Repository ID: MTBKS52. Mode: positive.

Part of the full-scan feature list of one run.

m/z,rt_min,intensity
585.509,17.50,4.3e1
532.472,17.50,4.3e1
401.929,17.50,3.0e1
419.305,17.50,2.8e1
506.465,17.50,2.7e1
625.529,17.50,2.7e1
559.483,17.50,2.4e1
599.620,17.50,2.1e1
637.636,17.50,5.1e1
522.493,17.50,4.2e1
558.487,17.50,3.5e1
742.686,17.50,3.1e1
506.455,17.50,3.0e1
527.542,17.50,2.4e1
536.505,17.51,6.1e1
661.632,17.51,5.2e1
626.566,17.51,3.7e1
521.469,17.51,3.0e1
535.491,17.51,3.0e1
217.103,17.51,2.4e1
257.141,17.51,1.3e1
629.574,17.52,5.2e1
716.681,17.52,5.2e1
641.580,17.52,4.7e1
534.491,17.52,4.6e1
722.691,17.52,4.6e1
714.664,17.52,3.7e1
569.575,17.52,3.5e1
498.497,17.52,3.2e1
598.512,17.52,2.9e1
197.974,17.52,2.2e1
259.154,17.52,1.5e1
844.709,17.52,1.5e1
603.554,17.53,5.6e1
595.592,17.53,5.1e1
615.554,17.53,4.8e1
643.579,17.53,4.7e1
730.695,17.53,4.7e1
508.485,17.53,3.6e1
559.492,17.53,2.8e1
472.471,17.53,1.1e1
649.627,17.54,5.6e1
642.590,17.54,5.5e1
720.707,17.54,5.4e1
670.608,17.54,4.8e1
599.520,17.54,3.9e1
598.611,17.54,3.6e1
760.733,17.54,3.4e1
542.554,17.54,3.2e1
547.480,17.54,2.9e1
681.689,17.54,2.6e1
574.527,17.55,6.0e1
609.608,17.55,5.7e1
595.585,17.55,5.4e1
614.548,17.55,5.3e1
657.588,17.55,4.1e1
712.657,17.55,3.9e1
304.971,17.55,3.3e1
505.444,17.55,1.4e1
633.598,17.56,5.8e1
684.621,17.56,4.9e1
700.653,17.56,4.7e1
661.639,17.56,4.7e1
524.502,17.56,4.4e1
547.490,17.56,4.1e1
546.498,17.56,3.6e1
665.676,17.56,3.4e1
555.562,17.56,3.3e1
752.701,17.56,2.9e1
687.648,17.56,2.8e1
541.556,17.56,2.4e1
509.474,17.56,2.2e1
492.444,17.56,2.1e1
617.572,17.56,5.7e1
670.619,17.56,4.8e1
714.678,17.56,4.5e1
724.676,17.56,4.1e1
611.630,17.56,3.5e1
539.526,17.56,3.3e1
484.482,17.56,2.5e1
667.697,17.56,2.1e1
112.086,17.56,1.9e1
682.647,17.57,5.1e1
413.262,17.57,4.2e1
534.490,17.57,4.2e1
186.150,17.57,3.0e1
531.456,17.57,2.2e1
527.533,17.57,2.1e1
514.537,17.57,1.8e1
887.617,17.57,1.4e1
663.654,17.58,5.1e1
726.664,17.58,3.5e1
442.301,17.58,2.2e1
519.458,17.58,2.2e1
229.140,17.59,3.7e1
560.515,17.59,3.5e1
573.504,17.59,3.3e1
215.125,17.59,3.2e1
182.188,17.59,3.1e1
823.539,17.59,3.0e1
